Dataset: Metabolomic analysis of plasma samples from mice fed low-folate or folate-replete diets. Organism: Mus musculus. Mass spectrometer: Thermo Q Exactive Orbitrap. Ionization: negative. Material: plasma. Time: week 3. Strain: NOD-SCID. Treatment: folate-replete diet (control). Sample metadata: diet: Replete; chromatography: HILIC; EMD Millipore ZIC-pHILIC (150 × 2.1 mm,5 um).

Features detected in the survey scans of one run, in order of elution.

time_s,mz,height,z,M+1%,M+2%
880,294.180,6.9e4,-,-,-
885,114.936,6.6e4,-,-,-
886,280.904,7.5e4,-,-,-
891,194.940,1.2e5,-,-,-
892,80.965,2.2e5,-,-,-
892,78.959,4.1e4,-,-,-
893,121.030,2.5e5,-,-,-
897,91.022,4.0e5,-,-,-
898,80.965,2.5e5,-,-,-
901,121.030,2.6e5,-,-,-
901,358.881,8.4e4,1,24,-
902,116.929,3.8e5,-,-,-
903,117.929,4.6e4,-,-,-
906,150.938,3.6e4,-,-,-
907,78.959,3.8e4,-,-,-
908,298.914,1.1e5,-,-,-
909,91.022,4.0e5,-,-,-
910,125.900,7.1e4,-,-,-
912,121.030,2.4e5,-,-,-
914,398.874,3.3e4,-,-,-
915,78.959,3.8e4,-,-,-
917,114.933,5.9e4,-,-,-
918,195.906,9.9e4,-,-,-
921,220.937,7.4e4,-,-,-
921,140.966,5.0e4,-,-,-
924,134.961,3.8e4,-,-,-
926,91.022,4.0e5,-,-,-
927,80.965,2.5e5,-,-,-
927,95.980,1.8e5,-,-,-
931,257.925,6.1e4,-,-,-
932,121.030,2.4e5,-,-,-
932,125.900,8.9e4,-,-,-
935,114.936,6.5e4,-,-,-
937,91.022,4.0e5,1,3,-
938,121.030,2.4e5,-,-,-
940,94.993,1.3e5,-,-,-
940,380.864,3.8e4,1,27,-
941,78.959,4.9e4,-,-,-
942,335.903,4.7e4,-,-,-
943,115.077,2.1e5,-,-,-
946,293.892,6.0e4,-,-,-
946,118.942,3.5e4,-,-,-
947,336.899,1.6e5,1,25,17
947,272.884,1.2e5,-,-,-
947,282.856,1.1e5,-,-,-
947,158.926,8.2e4,-,-,-
947,135.945,4.1e4,-,-,-
947,378.844,3.2e4,-,-,-
948,260.874,2.4e5,-,-,-
948,254.982,1.4e5,-,-,-
948,484.881,6.4e4,-,-,-
948,340.841,4.2e4,-,-,-
948,196.904,3.2e4,-,-,-
949,406.903,2.3e5,1,22,13
951,396.866,4.3e4,1,28,-
951,411.091,3.3e4,-,-,-
952,121.030,2.5e5,-,-,-
952,370.870,6.2e4,-,-,-
953,139.007,2.2e5,-,-,-
953,310.903,1.5e5,-,-,-
953,318.859,1.4e5,-,-,-
954,211.098,3.4e4,-,-,-
955,292.892,2.7e5,-,-,-
958,286.913,5.2e4,-,-,-
959,467.142,3.8e4,-,-,-
959,192.912,3.4e4,-,-,-
960,208.935,9.8e4,-,-,-
964,95.980,1.8e5,-,-,-
965,121.030,2.5e5,-,-,-
965,78.959,3.8e4,-,-,-
969,294.889,3.9e4,-,-,-
969,398.825,3.2e4,-,-,-
970,122.968,1.2e5,-,-,-
974,91.022,4.0e5,-,-,-
975,80.965,2.5e5,-,-,-
975,210.932,4.4e4,-,-,-
976,206.047,7.9e4,-,-,-
976,420.856,3.3e4,-,-,-
978,154.960,6.8e4,-,-,-
978,172.954,4.7e4,-,-,-
980,265.148,3.6e4,-,-,-
982,121.030,2.4e5,-,-,-
985,173.958,3.4e5,1,14,-
985,173.046,3.3e4,-,-,-
986,234.933,3.9e4,-,-,-
987,234.922,9.1e4,-,-,-
988,174.955,2.3e5,-,-,-
988,392.865,5.9e4,-,-,-
991,80.965,2.5e5,-,-,-
991,125.900,1.0e5,-,-,-
992,212.835,3.5e4,-,-,-
994,139.007,2.1e5,-,-,-
995,233.925,1.4e5,-,-,-
997,170.997,2.0e5,-,-,-
998,115.077,1.9e5,-,-,-
998,250.948,1.1e5,-,-,-
999,328.926,1.7e5,-,-,-
999,155.947,1.6e5,-,-,-
1003,172.970,6.9e4,-,-,-
1004,94.993,1.4e5,-,-,-
